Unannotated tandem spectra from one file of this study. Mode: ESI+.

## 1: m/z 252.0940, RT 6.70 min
233.6003 (747); 252.0940 (999)

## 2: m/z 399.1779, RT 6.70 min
286.0891 (99); 377.1958 (535); 394.2211 (679); 399.1779 (999)

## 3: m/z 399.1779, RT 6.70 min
92.0242 (165); 299.1243 (270); 399.1773 (999)

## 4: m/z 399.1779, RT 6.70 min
92.0271 (195); 399.1766 (999)

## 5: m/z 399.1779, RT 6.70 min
399.1773 (999)

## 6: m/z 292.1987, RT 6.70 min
101.0033 (999); 292.1993 (715)

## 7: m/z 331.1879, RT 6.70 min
92.0273 (294); 331.1861 (999)

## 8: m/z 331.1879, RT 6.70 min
92.0261 (403); 331.1862 (999)

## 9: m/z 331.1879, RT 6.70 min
92.0270 (544); 331.1888 (999)

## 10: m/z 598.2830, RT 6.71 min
109.1010 (262); 279.0382 (541); 347.0922 (427); 393.0706 (438); 453.0920 (418); 490.2486 (271); 559.2780 (999); 559.7776 (388)

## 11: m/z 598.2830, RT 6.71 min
559.2726 (999)

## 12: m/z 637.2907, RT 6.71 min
407.3666 (361); 425.3770 (483); 559.2759 (919); 560.2784 (228); 567.2622 (277); 598.2830 (999); 598.7840 (665); 599.2848 (250); 619.2068 (779); 637.2906 (249)

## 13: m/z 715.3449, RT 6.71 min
369.1671 (999); 387.1784 (30)

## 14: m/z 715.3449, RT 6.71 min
369.1673 (999)

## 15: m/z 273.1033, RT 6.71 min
233.0773 (96); 234.0957 (75); 242.1032 (123); 243.1016 (53); 246.1060 (124); 255.1111 (147); 264.0980 (370); 267.1743 (210); 271.0835 (400); 273.1032 (999)

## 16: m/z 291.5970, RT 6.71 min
264.0980 (58); 267.1743 (33); 271.0835 (62); 273.1032 (155); 275.1227 (39); 283.1693 (39); 285.0757 (999); 285.1849 (103); 286.0791 (174)

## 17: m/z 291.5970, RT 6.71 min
79.0217 (999); 134.9788 (120); 152.9894 (128); 184.0477 (167); 212.9920 (160); 218.0783 (88); 240.0827 (112); 241.0815 (78); 249.0897 (85); 273.1843 (101)

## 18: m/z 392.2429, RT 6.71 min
375.1815 (190); 392.2449 (999)

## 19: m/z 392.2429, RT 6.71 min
375.1800 (567); 392.2438 (999)

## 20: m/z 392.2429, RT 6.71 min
392.2460 (999)

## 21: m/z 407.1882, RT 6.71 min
285.0757 (378); 286.0791 (66); 291.1954 (59); 301.1798 (137); 309.2060 (59); 310.0908 (47); 315.0863 (40); 329.1747 (999); 330.1780 (221); 407.1882 (124)

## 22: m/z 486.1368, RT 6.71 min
252.0940 (999); 424.2690 (665); 425.2719 (217); 486.1368 (923)

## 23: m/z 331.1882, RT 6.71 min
92.0260 (238); 331.1862 (999)

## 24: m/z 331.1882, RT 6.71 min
331.1857 (999)

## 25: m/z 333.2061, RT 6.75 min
333.2061 (999)

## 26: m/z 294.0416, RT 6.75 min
227.0525 (151); 231.0488 (64); 237.0426 (86); 239.0620 (226); 257.0541 (999); 294.0416 (345)

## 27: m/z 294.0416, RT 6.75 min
79.0219 (999); 226.5262 (58)

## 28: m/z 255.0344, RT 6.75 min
226.0334 (586); 227.0347 (62); 227.0525 (248); 229.0290 (70); 231.0488 (105); 237.0426 (140); 239.0620 (371); 255.0345 (999)

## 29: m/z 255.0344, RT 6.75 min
79.0220 (999); 83.0498 (646); 175.0283 (779); 193.0390 (372); 195.9482 (244)

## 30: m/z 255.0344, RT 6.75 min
79.0219 (999); 194.9611 (362)

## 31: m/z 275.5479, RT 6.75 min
226.0334 (357); 227.0347 (38); 227.0525 (151); 229.0290 (43); 231.0488 (64); 237.0426 (86); 239.0620 (226); 255.0345 (609); 256.0321 (80); 257.0541 (999)

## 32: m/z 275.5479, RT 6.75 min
61.0115 (54); 79.0219 (999); 83.0496 (70); 90.9482 (41); 151.9592 (64); 175.0280 (89); 193.0390 (42); 195.9495 (39); 197.9452 (44); 215.9552 (129)

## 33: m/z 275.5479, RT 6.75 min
61.0114 (57); 79.0219 (999); 90.9483 (38); 105.9173 (51); 118.9252 (37); 151.9591 (78); 195.9494 (47); 197.9446 (69); 213.9604 (36); 215.9555 (179)

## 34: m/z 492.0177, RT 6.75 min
315.0869 (999); 316.0902 (186)

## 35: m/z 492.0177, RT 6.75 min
92.0273 (305); 326.9961 (470); 373.0036 (682); 388.0236 (366); 391.0123 (330); 414.0039 (999); 432.0149 (689)

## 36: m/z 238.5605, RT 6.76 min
226.0334 (999); 227.0347 (107); 227.0525 (423); 229.0290 (119); 231.0488 (179); 237.0426 (239)

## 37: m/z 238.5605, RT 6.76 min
61.0113 (496); 90.9479 (603); 105.9172 (460); 151.9585 (951); 195.9492 (418); 197.0265 (701); 197.9448 (619); 204.0357 (897); 208.0322 (584); 215.9550 (999)

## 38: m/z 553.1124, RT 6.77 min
553.0237 (7); 553.0438 (6); 553.1124 (999)

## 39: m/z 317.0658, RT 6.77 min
317.0657 (999)

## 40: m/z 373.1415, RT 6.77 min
373.1414 (999)

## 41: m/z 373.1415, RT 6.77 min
191.0342 (999)

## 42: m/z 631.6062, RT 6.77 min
553.1124 (999); 554.1157 (366); 555.1183 (80)

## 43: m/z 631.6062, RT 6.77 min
92.0309 (161); 553.1135 (999); 554.1141 (225); 609.0717 (230); 627.0779 (164)

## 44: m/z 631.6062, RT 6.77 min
553.1124 (999); 554.1143 (265); 609.0672 (200); 627.0768 (172)

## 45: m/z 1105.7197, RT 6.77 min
553.1124 (999); 554.1157 (366); 555.1183 (80)

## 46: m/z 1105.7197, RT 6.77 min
121.0283 (135); 521.0855 (52); 553.1121 (999); 554.1156 (247)

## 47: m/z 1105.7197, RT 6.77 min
121.0283 (133); 521.0840 (41); 553.1121 (999); 554.1157 (254)

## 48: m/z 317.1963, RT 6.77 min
317.1965 (999)

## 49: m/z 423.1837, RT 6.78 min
272.0956 (239); 309.0829 (130); 362.1962 (799); 363.2000 (141); 367.1516 (452); 368.1550 (87); 390.2275 (260); 392.2430 (999); 408.1780 (234); 423.1837 (482)

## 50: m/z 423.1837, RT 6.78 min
63.9984 (37); 79.0217 (999)

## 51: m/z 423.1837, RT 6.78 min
63.9984 (36); 79.0217 (999)

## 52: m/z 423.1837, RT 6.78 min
63.9983 (31); 79.0217 (999)

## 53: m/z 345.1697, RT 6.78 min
231.1015 (310); 345.1678 (999)

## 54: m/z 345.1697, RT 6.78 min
92.0274 (264); 229.0855 (435); 231.1014 (285); 299.1635 (382); 345.1669 (999)

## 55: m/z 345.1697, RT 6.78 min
229.0851 (999); 345.1689 (868)

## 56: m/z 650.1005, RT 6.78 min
553.1131 (999); 554.1140 (322); 609.0660 (199); 627.0761 (306)

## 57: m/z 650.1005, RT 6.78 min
92.0293 (368); 553.1130 (999); 609.0682 (287); 627.0781 (328)

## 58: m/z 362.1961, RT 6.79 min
183.0807 (714); 225.1276 (954); 231.1022 (699); 231.1378 (999); 245.1173 (553); 273.1841 (447); 283.1688 (673); 301.1790 (469); 345.1693 (868); 362.1986 (819)

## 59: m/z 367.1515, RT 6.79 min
92.0287 (65); 367.1512 (999)

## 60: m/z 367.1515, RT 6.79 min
92.0280 (66); 367.1515 (999)

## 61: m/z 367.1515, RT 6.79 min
92.0283 (684); 367.1511 (999)

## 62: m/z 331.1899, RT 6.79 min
79.0215 (128); 92.0275 (122); 285.1831 (148); 313.1406 (108); 313.1785 (126); 331.1873 (999)

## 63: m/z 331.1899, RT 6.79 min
79.0214 (315); 92.0280 (213); 98.9841 (165); 215.1062 (152); 313.1419 (267); 331.1861 (999)

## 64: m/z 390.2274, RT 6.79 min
79.0216 (999); 92.0282 (967)

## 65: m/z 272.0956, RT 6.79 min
56.9654 (101); 69.0705 (212); 79.0217 (725); 134.9786 (100); 152.9895 (132); 170.9555 (100); 222.0642 (100); 231.0688 (122); 240.0743 (209); 249.0796 (999)

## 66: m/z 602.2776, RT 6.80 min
393.1031 (87); 543.1563 (70); 544.1601 (21); 598.2850 (467); 599.2869 (113); 600.2877 (22); 602.2783 (999)

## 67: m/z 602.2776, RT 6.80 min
95.0859 (611); 109.1013 (999); 121.1012 (475); 147.1169 (379); 279.0396 (414); 321.0497 (462); 363.0608 (522); 381.0741 (599); 405.0701 (472); 449.0601 (370)

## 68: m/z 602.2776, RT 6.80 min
92.0270 (999); 95.0859 (629); 109.1011 (605); 123.1167 (428); 189.1630 (410); 219.0170 (353); 291.0377 (367); 321.0484 (618); 363.0595 (427); 381.0790 (539)

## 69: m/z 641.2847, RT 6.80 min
92.0257 (999); 95.0858 (610); 109.1014 (626); 147.1169 (361); 249.0301 (385); 321.0511 (401); 363.0602 (482); 381.0723 (705); 407.3671 (482); 449.0613 (625)

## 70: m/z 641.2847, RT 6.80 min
92.0290 (999); 109.1012 (645); 363.0611 (476); 381.0756 (675)

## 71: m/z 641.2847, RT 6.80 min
92.0237 (518); 92.0301 (999); 321.0490 (336)

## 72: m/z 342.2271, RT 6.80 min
342.2267 (999)

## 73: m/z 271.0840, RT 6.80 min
219.1384 (143); 231.1381 (70); 234.0961 (139); 243.1019 (142); 253.0919 (125); 255.1116 (310); 271.0840 (999)

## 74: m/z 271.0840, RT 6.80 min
79.0219 (999); 92.0273 (470); 175.0284 (588)

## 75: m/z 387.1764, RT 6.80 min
173.0962 (75); 273.1037 (999); 274.1066 (72); 280.0887 (66); 387.1764 (161)

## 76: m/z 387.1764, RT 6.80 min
92.0269 (999); 154.9841 (439); 248.8988 (387); 387.1752 (580)

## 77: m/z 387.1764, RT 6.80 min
387.1785 (999)

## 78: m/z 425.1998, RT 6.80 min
55.0551 (42); 79.0219 (999); 83.0498 (207); 145.1016 (65); 173.0966 (116); 173.1331 (48); 201.1278 (124); 229.1232 (76); 247.1334 (536); 347.1870 (69)

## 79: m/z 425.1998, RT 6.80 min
79.0219 (999); 83.0497 (182); 201.1277 (215); 247.1337 (796); 347.1880 (132)

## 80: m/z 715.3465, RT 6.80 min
405.6681 (127); 715.3465 (999)

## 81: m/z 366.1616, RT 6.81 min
357.1550 (999)

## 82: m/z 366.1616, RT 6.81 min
357.1600 (999); 357.6567 (855)

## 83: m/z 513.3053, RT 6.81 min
92.0257 (999); 351.2511 (657)

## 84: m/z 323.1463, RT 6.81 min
92.0298 (64); 323.1473 (999)

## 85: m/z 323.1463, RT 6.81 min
92.0292 (239); 323.1461 (999)

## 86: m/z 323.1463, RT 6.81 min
323.1459 (999)

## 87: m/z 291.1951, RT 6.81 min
57.0342 (999); 67.0547 (558); 81.0701 (460); 91.0543 (566); 117.0697 (353); 119.0853 (353); 131.0849 (479); 217.1589 (555); 273.1842 (939); 291.1936 (843)

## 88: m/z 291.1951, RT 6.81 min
81.0704 (491); 91.0546 (420); 92.0254 (423); 97.1014 (304); 119.0856 (575); 131.0854 (267); 147.0803 (429); 273.1841 (999); 291.1931 (809)

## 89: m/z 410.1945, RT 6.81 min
271.0840 (134); 273.1037 (125); 333.1693 (172); 347.1859 (999); 348.1893 (219); 364.2124 (398); 369.1678 (599); 370.1712 (135); 392.2438 (420); 410.1945 (213)

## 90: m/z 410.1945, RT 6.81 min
369.1679 (999)

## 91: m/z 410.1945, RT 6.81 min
369.1679 (999)

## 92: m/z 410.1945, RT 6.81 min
369.1681 (999)

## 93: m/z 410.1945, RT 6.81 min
369.1678 (999)

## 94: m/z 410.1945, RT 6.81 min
92.0306 (71); 369.1668 (999)

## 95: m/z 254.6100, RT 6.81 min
173.0962 (237); 201.1277 (583); 221.0600 (254); 229.1227 (832); 234.0961 (470); 242.0828 (999); 243.0834 (187); 243.1019 (482); 253.0919 (425)

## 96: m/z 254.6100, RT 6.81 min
55.0551 (197); 83.0498 (873); 157.0176 (215); 173.0963 (305); 175.0281 (999); 193.0387 (389); 198.0442 (370); 201.1277 (140); 211.0807 (161); 247.1344 (197)

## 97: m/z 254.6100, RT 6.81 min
55.0551 (195); 79.0217 (115); 83.0497 (791); 157.0177 (168); 173.0967 (236); 175.0282 (999); 193.0389 (349); 198.0442 (291); 216.0548 (110); 247.1322 (191)

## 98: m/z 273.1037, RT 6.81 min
79.0216 (974); 83.0494 (365); 175.0278 (627); 185.0055 (472); 193.0379 (350); 194.9895 (999); 213.0001 (435); 235.0307 (554)

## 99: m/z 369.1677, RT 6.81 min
92.0259 (40); 369.1680 (999)

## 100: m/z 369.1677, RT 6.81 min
92.0272 (33); 369.1679 (999)

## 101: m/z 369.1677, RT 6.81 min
369.1197 (30); 369.1679 (999)

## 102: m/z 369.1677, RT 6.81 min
92.0286 (29); 369.1679 (999)

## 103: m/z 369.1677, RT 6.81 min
92.0253 (55); 369.1680 (999)

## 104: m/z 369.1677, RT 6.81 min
92.0288 (69); 369.1669 (999)

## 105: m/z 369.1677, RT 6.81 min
369.1686 (999)

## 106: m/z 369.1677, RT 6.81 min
92.0280 (202); 369.1663 (999)

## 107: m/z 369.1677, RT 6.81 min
369.1661 (999)

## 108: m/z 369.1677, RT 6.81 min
369.1666 (999)

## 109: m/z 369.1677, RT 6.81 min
92.0272 (884); 369.1692 (999)

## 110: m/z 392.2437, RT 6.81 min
92.0280 (999); 392.2440 (968)

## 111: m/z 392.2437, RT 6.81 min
247.1343 (967); 392.2433 (999)

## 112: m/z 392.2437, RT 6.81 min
92.0258 (999); 92.0313 (857)

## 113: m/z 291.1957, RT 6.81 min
79.0214 (967); 79.0545 (418); 81.0701 (372); 91.0544 (544); 119.0855 (672); 147.0801 (553); 235.0307 (591); 271.0826 (402); 273.1841 (999); 291.1932 (751)

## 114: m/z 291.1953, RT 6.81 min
291.1956 (999)

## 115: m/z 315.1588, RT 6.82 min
315.1592 (999)

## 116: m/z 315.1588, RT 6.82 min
69.0705 (59); 79.0219 (71); 168.0055 (45); 186.0163 (37); 245.0807 (264); 279.1385 (49); 297.1483 (71); 300.0627 (999); 315.1590 (344)

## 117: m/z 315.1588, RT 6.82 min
79.0214 (118); 92.0276 (75); 245.0802 (119); 272.0672 (92); 300.0619 (999); 300.0966 (43); 315.1578 (162)

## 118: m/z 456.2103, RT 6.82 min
237.0283 (341); 279.0385 (999); 339.0413 (393); 434.2150 (281)
